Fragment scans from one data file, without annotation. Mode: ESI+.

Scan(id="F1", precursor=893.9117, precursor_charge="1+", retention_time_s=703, ions={893.900: 304, 607.613: 675, 432.123: 104, 341.352: 1000, 184.072: 122, 139.920: 108})

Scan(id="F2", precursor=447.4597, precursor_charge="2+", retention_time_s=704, ions={447.458: 1000, 439.446: 19, 438.949: 68, 438.452: 70, 341.354: 88, 340.320: 135, 314.329: 63, 296.809: 38, 268.299: 126, 74.060: 20})

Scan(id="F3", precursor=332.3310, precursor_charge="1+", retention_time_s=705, ions={332.330: 1000, 259.189: 61, 203.128: 55, 149.059: 303, 136.858: 39, 134.102: 40, 127.904: 38})

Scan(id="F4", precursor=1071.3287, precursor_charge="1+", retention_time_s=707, ions={868.684: 946, 854.614: 1000, 638.026: 957, 355.068: 893, 353.798: 789, 264.790: 938, 209.083: 778})

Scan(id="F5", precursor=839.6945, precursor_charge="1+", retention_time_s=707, ions={839.691: 359, 788.019: 341, 780.611: 1000, 656.639: 507, 470.060: 332, 380.280: 291, 313.801: 319, 277.893: 266, 259.276: 282, 67.943: 284})

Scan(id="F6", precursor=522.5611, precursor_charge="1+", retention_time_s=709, ions={522.557: 1000, 473.017: 87, 352.859: 76, 319.377: 86})

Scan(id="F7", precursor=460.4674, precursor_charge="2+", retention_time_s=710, ions={530.087: 101, 529.740: 94, 460.466: 1000, 366.334: 183, 321.987: 99, 268.300: 112, 256.737: 108, 246.761: 103, 237.104: 89, 228.959: 84})

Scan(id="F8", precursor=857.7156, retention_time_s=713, ions={857.715: 76, 595.569: 52, 185.076: 148, 184.073: 1000})

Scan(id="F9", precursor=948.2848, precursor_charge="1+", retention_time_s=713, ions={878.066: 1000, 749.173: 929, 313.150: 883, 278.211: 799, 91.972: 920, 89.093: 813, 72.897: 885})

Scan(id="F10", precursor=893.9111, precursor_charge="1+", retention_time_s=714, ions={893.904: 483, 607.607: 706, 560.958: 340, 462.755: 303, 436.002: 275, 414.802: 325, 341.351: 1000, 336.882: 294, 327.733: 258, 225.121: 256})

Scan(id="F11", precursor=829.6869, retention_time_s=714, ions={829.690: 24, 185.077: 36, 184.073: 1000})

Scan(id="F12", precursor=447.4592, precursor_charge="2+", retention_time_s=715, ions={447.458: 1000, 438.951: 71, 438.455: 44, 341.353: 100, 340.319: 108, 314.329: 59, 297.307: 28, 296.809: 36, 268.299: 108, 95.085: 26})

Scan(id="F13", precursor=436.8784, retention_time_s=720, ions={240.924: 251, 179.731: 30, 173.699: 27, 142.948: 1000, 98.613: 27, 95.894: 25, 94.751: 25, 94.577: 23, 91.712: 24, 78.180: 24})

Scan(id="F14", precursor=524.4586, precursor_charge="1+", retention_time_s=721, ions={517.892: 554, 433.026: 507, 271.189: 491, 268.216: 905, 253.194: 1000, 197.131: 672, 183.961: 431, 177.969: 462, 144.093: 635, 132.093: 599})

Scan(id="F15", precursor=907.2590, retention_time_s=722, ions={749.914: 326, 707.111: 340, 663.005: 313, 491.418: 307, 429.083: 347, 414.791: 330, 356.069: 330, 355.072: 349, 299.059: 363, 184.073: 1000})

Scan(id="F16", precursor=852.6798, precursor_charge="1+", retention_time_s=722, ions={852.672: 562, 793.605: 1000, 647.645: 360, 221.200: 266, 146.982: 396, 91.056: 279, 86.096: 421, 82.991: 272})

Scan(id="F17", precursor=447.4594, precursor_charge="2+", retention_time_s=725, ions={645.156: 48, 447.458: 1000, 438.451: 52, 341.354: 73, 340.320: 135, 314.327: 72, 301.758: 60, 268.298: 86, 185.889: 50, 135.302: 51})

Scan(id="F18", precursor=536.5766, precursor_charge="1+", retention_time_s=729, ions={536.575: 1000, 469.135: 20, 157.837: 19, 137.871: 20, 115.060: 17})

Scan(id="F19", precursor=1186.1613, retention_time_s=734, ions={770.433: 194, 702.891: 180, 690.719: 184, 585.165: 218, 567.562: 234, 566.555: 394, 565.553: 378, 315.278: 313, 314.277: 1000, 313.272: 858})

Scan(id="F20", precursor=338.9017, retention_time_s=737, ions={311.802: 37, 289.693: 32, 142.948: 1000})

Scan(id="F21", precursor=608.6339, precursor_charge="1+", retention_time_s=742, ions={608.632: 554, 590.620: 851, 286.308: 372, 268.300: 1000, 247.084: 227, 167.065: 204, 83.958: 235})

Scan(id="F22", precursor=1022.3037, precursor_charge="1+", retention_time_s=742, ions={767.993: 1000, 459.671: 934, 175.996: 836, 83.053: 735})

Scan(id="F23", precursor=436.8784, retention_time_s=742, ions={298.369: 30, 270.674: 30, 240.924: 277, 240.458: 28, 142.948: 1000, 119.429: 28, 102.525: 25, 101.275: 28, 53.601: 23, 50.167: 22})

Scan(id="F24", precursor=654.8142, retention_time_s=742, ions={596.453: 72, 262.906: 1000, 164.929: 71, 115.317: 65, 76.303: 55, 68.667: 51})

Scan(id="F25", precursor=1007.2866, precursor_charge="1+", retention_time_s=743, ions={1004.785: 932, 936.560: 913, 848.142: 1000, 532.700: 843, 502.174: 762, 479.016: 810, 193.908: 729, 174.953: 766, 69.967: 519})

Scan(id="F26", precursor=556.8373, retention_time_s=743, ions={262.906: 1000, 168.420: 50, 164.929: 79, 150.647: 50, 136.557: 52, 91.629: 49, 86.226: 41, 85.285: 53, 69.984: 40})

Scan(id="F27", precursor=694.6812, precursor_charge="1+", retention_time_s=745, ions={659.592: 363, 632.626: 777, 605.016: 269, 538.971: 252, 407.118: 249, 386.789: 233, 264.267: 1000, 239.187: 228, 67.066: 190, 58.960: 164})

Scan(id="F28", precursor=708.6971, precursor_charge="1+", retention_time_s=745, ions={593.465: 138, 381.166: 144, 285.319: 114, 218.942: 465, 140.019: 146, 120.966: 371, 84.967: 106, 80.884: 103, 59.061: 1000})

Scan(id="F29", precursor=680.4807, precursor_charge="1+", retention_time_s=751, ions={663.449: 925, 607.389: 1000, 551.324: 618, 366.855: 254, 210.121: 222, 155.035: 195, 112.990: 223, 108.136: 200, 50.072: 183})

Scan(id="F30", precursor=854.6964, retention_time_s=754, ions={795.614: 1000, 767.454: 266, 672.973: 265, 470.093: 257, 411.947: 299, 148.954: 257, 66.890: 195})

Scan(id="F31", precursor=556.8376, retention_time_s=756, ions={354.128: 63, 262.906: 1000, 244.896: 61, 167.804: 53, 164.930: 99, 128.010: 52})

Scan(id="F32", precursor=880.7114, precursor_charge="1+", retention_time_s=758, ions={880.707: 807, 821.631: 1000, 665.718: 450, 426.990: 428, 400.065: 394, 222.077: 343, 202.059: 349, 176.136: 333, 119.150: 346, 67.029: 292})

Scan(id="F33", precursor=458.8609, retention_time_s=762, ions={263.982: 37, 262.906: 1000, 244.895: 98, 164.930: 230})

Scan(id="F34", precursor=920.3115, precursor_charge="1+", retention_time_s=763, ions={510.140: 400, 369.118: 505, 302.692: 410, 239.095: 1000, 225.041: 546, 166.031: 349})

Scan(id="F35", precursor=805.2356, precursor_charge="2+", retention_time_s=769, ions={1479.244: 170, 1094.939: 164, 429.085: 263, 371.100: 321, 359.028: 334, 356.071: 338, 355.069: 1000, 300.061: 165, 299.061: 603, 223.063: 486})

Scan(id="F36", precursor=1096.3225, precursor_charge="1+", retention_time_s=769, ions={911.468: 872, 794.207: 1000, 653.296: 816, 280.197: 833, 134.056: 786, 108.961: 748})

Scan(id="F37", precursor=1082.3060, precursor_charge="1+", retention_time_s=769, ions={861.207: 965, 375.417: 1000, 307.951: 852, 256.771: 825, 236.049: 859, 112.122: 753, 90.880: 899})

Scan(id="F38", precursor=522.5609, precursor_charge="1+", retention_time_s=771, ions={522.560: 1000, 407.724: 142, 380.089: 137, 86.891: 120, 69.996: 137})

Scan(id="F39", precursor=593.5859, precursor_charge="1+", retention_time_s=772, ions={593.581: 593, 541.181: 541, 455.230: 468, 85.101: 1000, 71.086: 683, 57.070: 698})

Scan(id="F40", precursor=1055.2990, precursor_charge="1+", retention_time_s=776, ions={667.096: 532, 441.305: 512, 355.069: 690, 312.702: 528, 299.061: 1000, 239.096: 523, 198.993: 507, 102.896: 438})

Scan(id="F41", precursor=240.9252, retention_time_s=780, ions={142.948: 1000, 125.613: 44, 116.952: 34, 108.392: 43, 83.570: 36, 74.255: 35, 68.803: 35, 57.557: 34, 52.927: 33})

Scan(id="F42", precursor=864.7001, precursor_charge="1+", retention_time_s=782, ions={770.730: 112, 734.249: 117, 633.652: 110, 369.704: 112, 327.349: 101, 235.096: 109, 197.080: 1000, 196.072: 242, 137.134: 101, 109.101: 103})

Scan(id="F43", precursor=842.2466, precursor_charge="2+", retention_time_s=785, ions={445.232: 157, 430.091: 153, 429.090: 246, 371.101: 275, 359.028: 250, 357.068: 177, 356.068: 265, 355.069: 1000, 299.060: 562, 223.063: 235})

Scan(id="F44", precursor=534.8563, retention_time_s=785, ions={240.924: 797, 142.948: 1000, 139.707: 62, 108.320: 51, 91.294: 66, 74.951: 47, 66.855: 46})

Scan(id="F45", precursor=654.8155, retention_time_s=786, ions={360.881: 109, 262.931: 76, 262.905: 1000, 206.964: 59, 186.127: 61, 183.197: 65, 176.039: 61, 165.037: 72, 70.049: 54, 70.045: 65})

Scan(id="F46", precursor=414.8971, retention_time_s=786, ions={367.316: 38, 218.942: 108, 120.966: 1000, 53.919: 23})

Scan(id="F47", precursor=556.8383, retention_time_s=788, ions={541.450: 46, 262.932: 77, 262.906: 1000, 222.240: 36, 164.930: 98, 100.943: 36})

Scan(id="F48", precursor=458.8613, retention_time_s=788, ions={319.909: 40, 262.906: 1000, 244.894: 85, 176.007: 35, 164.929: 355, 121.832: 34})

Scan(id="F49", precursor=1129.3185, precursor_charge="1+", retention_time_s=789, ions={1115.247: 402, 460.552: 329, 359.028: 750, 355.069: 1000, 299.062: 557, 239.094: 777, 225.043: 427, 177.925: 331, 172.802: 397, 134.048: 295})

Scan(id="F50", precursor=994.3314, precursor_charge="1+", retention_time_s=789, ions={509.076: 675, 437.930: 645, 390.653: 683, 239.094: 1000})

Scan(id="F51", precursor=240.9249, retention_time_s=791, ions={208.058: 43, 159.345: 37, 147.223: 38, 142.948: 1000, 130.710: 40, 105.034: 35, 98.340: 41, 74.525: 35, 61.526: 36})

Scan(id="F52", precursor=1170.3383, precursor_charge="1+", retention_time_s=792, ions={1152.458: 900, 1041.357: 899, 828.294: 773, 792.028: 1000, 773.965: 877, 434.424: 752, 180.867: 756, 172.805: 758, 109.975: 686, 103.996: 761})

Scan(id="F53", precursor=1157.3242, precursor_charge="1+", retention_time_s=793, ions={1071.495: 1000, 833.579: 952, 759.729: 848, 384.686: 801, 148.924: 740})

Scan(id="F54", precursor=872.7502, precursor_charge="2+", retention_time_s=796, ions={1104.168: 130, 787.222: 135, 649.795: 147, 605.278: 127, 480.843: 241, 382.863: 1000, 381.182: 107, 365.548: 124, 347.460: 120, 184.072: 124})

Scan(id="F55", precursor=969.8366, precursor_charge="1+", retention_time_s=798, ions={281.932: 64, 268.287: 58, 219.857: 67, 184.073: 1000, 167.173: 58})

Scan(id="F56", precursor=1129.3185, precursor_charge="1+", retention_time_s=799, ions={299.057: 757, 199.562: 667, 170.274: 656, 127.370: 928, 117.070: 644, 90.607: 1000, 83.773: 635})

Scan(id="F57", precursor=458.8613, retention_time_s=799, ions={430.815: 38, 286.231: 34, 262.906: 1000, 244.895: 105, 234.250: 30, 208.062: 35, 165.194: 30, 164.929: 295, 79.030: 30, 59.047: 29})

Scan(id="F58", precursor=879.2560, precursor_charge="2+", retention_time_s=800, ions={1542.004: 179, 429.091: 198, 371.101: 324, 359.030: 310, 357.064: 183, 356.069: 220, 355.069: 1000, 300.061: 195, 299.062: 389, 223.063: 219})

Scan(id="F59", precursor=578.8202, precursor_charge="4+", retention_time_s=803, ions={2090.950: 130, 1762.953: 93, 1735.748: 93, 663.924: 78, 503.979: 86, 382.907: 85, 382.864: 1000, 284.889: 290, 279.943: 71, 207.827: 71})

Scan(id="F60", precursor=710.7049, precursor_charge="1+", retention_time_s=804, ions={653.796: 1000, 222.180: 758, 136.977: 796, 94.876: 759, 53.034: 526})

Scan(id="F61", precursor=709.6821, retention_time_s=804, ions={618.911: 901, 556.097: 854, 340.289: 1000, 238.085: 603, 157.021: 606, 154.199: 650, 94.990: 609, 94.876: 605})

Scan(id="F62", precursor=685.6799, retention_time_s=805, ions={650.639: 832, 520.056: 346, 315.276: 707, 314.276: 1000, 313.273: 563, 311.790: 318, 306.693: 310, 278.074: 324, 90.064: 260, 89.015: 276})

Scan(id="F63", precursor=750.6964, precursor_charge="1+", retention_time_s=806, ions={715.649: 780, 456.445: 247, 451.412: 889, 395.707: 272, 339.288: 1000, 143.960: 237, 93.970: 211, 77.956: 220})

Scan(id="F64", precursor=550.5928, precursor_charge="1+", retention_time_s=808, ions={450.329: 913, 299.076: 928, 182.999: 786, 119.973: 1000, 102.936: 779})

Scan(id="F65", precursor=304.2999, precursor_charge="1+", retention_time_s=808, ions={304.299: 1000, 244.897: 78, 199.169: 149, 164.930: 116, 122.103: 65, 111.116: 396, 93.084: 72, 90.959: 55, 57.048: 48})

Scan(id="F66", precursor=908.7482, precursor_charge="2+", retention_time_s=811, ions={1787.655: 1000, 1113.287: 994, 503.999: 745, 320.366: 796, 161.091: 424, 147.743: 427, 140.541: 512})

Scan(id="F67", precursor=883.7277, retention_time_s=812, ions={720.458: 352, 668.357: 309, 198.084: 803, 197.081: 1000, 128.110: 263, 112.019: 291, 111.029: 316, 109.101: 301})

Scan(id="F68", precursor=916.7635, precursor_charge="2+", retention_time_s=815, ions={524.803: 195, 429.089: 279, 371.102: 397, 359.027: 405, 357.068: 333, 356.067: 516, 355.068: 1000, 299.061: 448, 223.063: 327, 184.073: 276})

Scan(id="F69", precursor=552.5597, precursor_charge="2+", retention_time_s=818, ions={552.557: 1000, 433.444: 75, 361.845: 74, 347.246: 71, 312.290: 177, 268.300: 125, 130.624: 54, 91.290: 61})

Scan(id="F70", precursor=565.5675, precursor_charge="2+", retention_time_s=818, ions={658.517: 532, 522.514: 448, 492.838: 455, 433.943: 624, 365.334: 517, 338.303: 615, 312.287: 1000, 268.300: 682, 153.841: 418, 113.812: 396})

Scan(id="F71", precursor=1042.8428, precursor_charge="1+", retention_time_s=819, ions={1042.844: 118, 469.517: 89, 418.731: 88, 371.983: 80, 247.897: 75, 220.867: 77, 184.073: 1000})

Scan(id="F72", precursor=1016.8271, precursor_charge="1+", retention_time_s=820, ions={927.442: 145, 246.588: 104, 184.073: 1000, 173.636: 93, 161.502: 100, 110.777: 104, 91.292: 121})

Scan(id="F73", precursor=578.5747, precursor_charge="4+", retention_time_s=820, ions={1005.324: 61, 578.573: 1000, 570.078: 43, 429.628: 43, 382.908: 55, 382.864: 602, 370.372: 39, 353.142: 40, 338.304: 82, 284.889: 120})

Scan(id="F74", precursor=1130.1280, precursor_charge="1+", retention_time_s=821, ions={605.594: 1000, 579.579: 739, 438.471: 332, 225.047: 367})

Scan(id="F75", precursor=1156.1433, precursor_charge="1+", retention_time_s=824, ions={1156.128: 370, 889.328: 220, 854.593: 250, 647.427: 196, 605.592: 1000, 546.084: 237, 455.013: 224, 338.300: 184, 182.849: 189, 96.127: 168})

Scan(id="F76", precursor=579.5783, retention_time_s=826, ions={579.576: 1000, 570.571: 212, 470.681: 145, 443.369: 155, 268.299: 183, 118.915: 138})

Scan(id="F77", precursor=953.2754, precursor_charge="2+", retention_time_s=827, ions={1286.191: 158, 429.088: 262, 371.100: 201, 360.030: 143, 359.028: 431, 356.068: 303, 355.068: 1000, 299.062: 338, 285.010: 207, 223.063: 209})

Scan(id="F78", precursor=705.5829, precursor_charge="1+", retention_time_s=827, ions={705.582: 1000, 605.419: 98, 420.986: 97, 406.433: 105, 328.755: 107, 207.172: 89})

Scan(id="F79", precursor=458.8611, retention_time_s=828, ions={322.352: 35, 262.906: 1000, 244.897: 121, 164.929: 252, 138.007: 38})

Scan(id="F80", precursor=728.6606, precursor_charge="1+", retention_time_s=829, ions={436.684: 908, 247.940: 1000, 124.019: 791, 114.081: 701})

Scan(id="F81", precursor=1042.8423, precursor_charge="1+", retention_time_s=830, ions={1042.839: 257, 671.488: 151, 581.620: 138, 533.891: 138, 438.755: 142, 324.947: 124, 276.066: 134, 184.073: 1000, 146.940: 127, 73.993: 119})

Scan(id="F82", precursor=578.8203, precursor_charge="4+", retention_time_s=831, ions={1681.987: 119, 1679.366: 102, 892.511: 84, 837.982: 87, 656.333: 81, 382.865: 1000, 338.378: 60, 284.889: 284, 182.983: 51, 173.917: 57})

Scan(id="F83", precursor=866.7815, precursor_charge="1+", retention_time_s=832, ions={766.854: 573, 655.172: 595, 551.499: 1000, 482.772: 622, 387.192: 609, 203.104: 542, 117.899: 526})

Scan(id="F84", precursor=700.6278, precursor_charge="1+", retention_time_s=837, ions={413.307: 176, 143.016: 1000, 115.021: 157, 85.877: 71, 55.018: 147})

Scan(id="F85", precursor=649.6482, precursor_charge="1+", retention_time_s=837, ions={649.643: 807, 628.095: 456, 369.153: 550, 199.111: 417, 136.014: 448, 129.983: 376, 85.101: 409, 83.913: 420, 71.086: 1000, 57.070: 521})

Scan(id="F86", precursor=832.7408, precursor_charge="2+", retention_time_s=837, ions={1208.603: 1000, 370.994: 758, 297.719: 844, 284.452: 690, 260.069: 832, 242.988: 611, 221.163: 677, 197.046: 542, 184.072: 729, 151.450: 500})

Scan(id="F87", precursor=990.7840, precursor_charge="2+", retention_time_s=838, ions={1789.180: 177, 430.094: 172, 429.087: 343, 371.101: 263, 359.029: 437, 356.070: 316, 355.069: 1000, 299.061: 501, 285.010: 228, 223.063: 229})

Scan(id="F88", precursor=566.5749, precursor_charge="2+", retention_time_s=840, ions={980.595: 46, 607.610: 53, 603.069: 43, 566.573: 1000, 557.562: 139, 544.718: 53, 340.320: 93, 312.288: 80, 268.298: 51, 91.293: 74})

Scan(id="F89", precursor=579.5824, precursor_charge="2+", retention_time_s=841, ions={579.581: 1000, 571.076: 62, 570.576: 58, 430.439: 33, 429.940: 51, 416.933: 29, 341.354: 30, 340.320: 66, 338.305: 102, 268.298: 128})

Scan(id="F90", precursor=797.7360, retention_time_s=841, ions={592.628: 835, 525.469: 1000, 269.092: 765, 90.947: 665, 83.965: 801})

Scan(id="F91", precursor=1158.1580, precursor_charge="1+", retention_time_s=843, ions={1154.623: 438, 871.420: 398, 731.651: 361, 685.752: 360, 655.103: 386, 634.701: 360, 607.611: 1000, 605.597: 665, 553.092: 372, 382.202: 363})

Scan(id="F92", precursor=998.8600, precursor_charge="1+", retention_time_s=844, ions={560.502: 416, 537.518: 480, 313.274: 1000, 151.968: 286, 146.127: 292})

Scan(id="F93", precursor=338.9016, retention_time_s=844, ions={142.948: 1000, 124.347: 25, 121.586: 21, 76.795: 23})

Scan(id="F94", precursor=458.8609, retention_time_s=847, ions={317.712: 45, 262.906: 1000, 244.896: 95, 236.811: 37, 190.123: 39, 173.060: 38, 164.929: 308})

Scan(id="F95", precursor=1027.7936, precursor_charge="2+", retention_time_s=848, ions={1564.267: 253, 715.772: 215, 656.792: 194, 429.085: 211, 371.099: 251, 359.029: 484, 357.066: 227, 356.071: 202, 355.068: 1000, 299.061: 558})

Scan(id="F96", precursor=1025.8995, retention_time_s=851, ions={585.388: 70, 184.697: 55, 184.073: 1000, 176.643: 61, 150.622: 54, 115.543: 58})

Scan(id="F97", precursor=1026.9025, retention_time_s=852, ions={792.741: 97, 553.993: 99, 355.067: 122, 195.153: 78, 185.077: 153, 184.073: 1000})

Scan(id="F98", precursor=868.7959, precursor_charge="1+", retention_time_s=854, ions={653.644: 110, 560.421: 138, 551.499: 1000, 457.006: 125, 419.775: 121, 355.284: 117, 313.272: 197, 306.088: 113, 303.184: 122, 265.250: 132})

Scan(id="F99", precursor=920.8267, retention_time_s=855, ions={603.528: 1000, 592.000: 264, 577.515: 670, 400.800: 237, 378.878: 232, 272.226: 218, 266.768: 224, 251.289: 231, 102.974: 219, 74.890: 207})

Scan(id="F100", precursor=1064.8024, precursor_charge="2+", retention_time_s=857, ions={729.467: 195, 429.090: 272, 371.102: 293, 360.028: 293, 359.027: 588, 357.068: 311, 356.069: 419, 355.069: 1000, 299.061: 412, 285.008: 293})

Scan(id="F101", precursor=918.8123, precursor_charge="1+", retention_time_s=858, ions={629.438: 379, 603.531: 1000, 577.517: 987, 521.918: 431, 216.005: 348, 137.865: 309})

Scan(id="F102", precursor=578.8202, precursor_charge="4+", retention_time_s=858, ions={1309.291: 92, 999.710: 86, 980.717: 91, 895.421: 97, 849.544: 92, 753.368: 78, 382.865: 1000, 284.888: 287, 266.878: 63, 164.929: 65})

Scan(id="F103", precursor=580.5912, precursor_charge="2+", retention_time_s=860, ions={752.957: 154, 580.591: 1000, 459.999: 160, 340.320: 236, 245.391: 141, 175.535: 169, 148.405: 138, 115.647: 124, 109.136: 133, 106.510: 133})

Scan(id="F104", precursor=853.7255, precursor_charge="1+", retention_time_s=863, ions={853.721: 1000, 413.791: 58, 369.855: 70, 310.363: 70, 263.191: 65, 263.156: 54, 153.109: 55})

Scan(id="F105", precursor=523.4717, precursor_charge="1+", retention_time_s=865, ions={523.469: 1000, 288.798: 472, 283.170: 503, 257.264: 414, 129.031: 396, 90.869: 352, 71.085: 360, 58.033: 352})

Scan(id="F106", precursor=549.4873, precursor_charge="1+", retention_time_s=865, ions={450.502: 906, 345.008: 1000, 263.074: 909, 53.938: 720})

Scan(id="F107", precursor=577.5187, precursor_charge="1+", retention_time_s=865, ions={577.517: 1000, 433.917: 673, 310.043: 716, 289.777: 617, 93.132: 737, 66.021: 526, 56.066: 614})

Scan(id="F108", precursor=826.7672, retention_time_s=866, ions={711.211: 545, 581.528: 992, 580.524: 748, 553.499: 974, 552.502: 962, 551.492: 1000, 527.484: 915, 526.480: 670, 412.775: 608, 378.986: 493})

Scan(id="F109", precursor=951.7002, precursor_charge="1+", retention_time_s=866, ions={853.721: 1000, 329.818: 227, 271.215: 215, 222.962: 231, 196.189: 205, 186.220: 251, 68.021: 175})

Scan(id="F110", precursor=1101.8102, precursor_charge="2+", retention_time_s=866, ions={1742.636: 274, 1703.621: 314, 668.133: 282, 429.086: 329, 371.099: 261, 359.027: 521, 357.067: 318, 356.071: 296, 355.066: 1000, 299.060: 522})

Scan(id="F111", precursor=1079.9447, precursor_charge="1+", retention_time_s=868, ions={932.369: 135, 921.786: 112, 753.438: 122, 336.791: 117, 184.073: 1000})

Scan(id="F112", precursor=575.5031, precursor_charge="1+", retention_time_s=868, ions={571.040: 1000, 449.717: 849, 389.234: 948, 282.154: 898})

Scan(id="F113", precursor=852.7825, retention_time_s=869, ions={776.427: 556, 579.519: 1000, 578.518: 585, 553.493: 552, 552.488: 620, 540.457: 490, 502.549: 524, 73.992: 381, 66.054: 358})

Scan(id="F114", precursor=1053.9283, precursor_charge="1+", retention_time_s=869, ions={1047.848: 93, 880.248: 96, 434.948: 84, 244.733: 88, 184.073: 1000})

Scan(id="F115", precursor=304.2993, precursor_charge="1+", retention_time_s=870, ions={304.299: 1000, 199.169: 90, 164.930: 179, 111.117: 476})

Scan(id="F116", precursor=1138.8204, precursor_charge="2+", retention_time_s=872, ions={1322.655: 289, 522.030: 256, 371.100: 315, 359.027: 519, 357.069: 273, 356.068: 395, 355.068: 1000, 299.061: 275, 285.009: 352, 174.095: 229})

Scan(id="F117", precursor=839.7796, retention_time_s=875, ions={738.216: 324, 580.532: 339, 579.514: 372, 566.508: 1000, 565.508: 977, 564.502: 609, 560.041: 290, 552.499: 434, 540.500: 480, 539.493: 587})

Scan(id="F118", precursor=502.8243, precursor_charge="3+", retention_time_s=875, ions={404.846: 1000, 386.835: 506, 284.888: 378, 279.890: 144, 238.450: 153, 194.305: 133, 185.799: 143, 164.929: 180, 162.730: 167, 121.625: 149})

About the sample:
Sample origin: Homo sapiens
Acquired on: Thermo Q Exactive Orbitrap
Extract: butanol-methanol 1:1
Strain: CWR22res
Genotype: THEM6 overexpression
Material: prostate cancer cells
Sample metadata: chromatography: Reversed phase; Acquity CSH C18 (100 x 2.1mm, 1.7um); condition: CWR22res_T6_OE
Data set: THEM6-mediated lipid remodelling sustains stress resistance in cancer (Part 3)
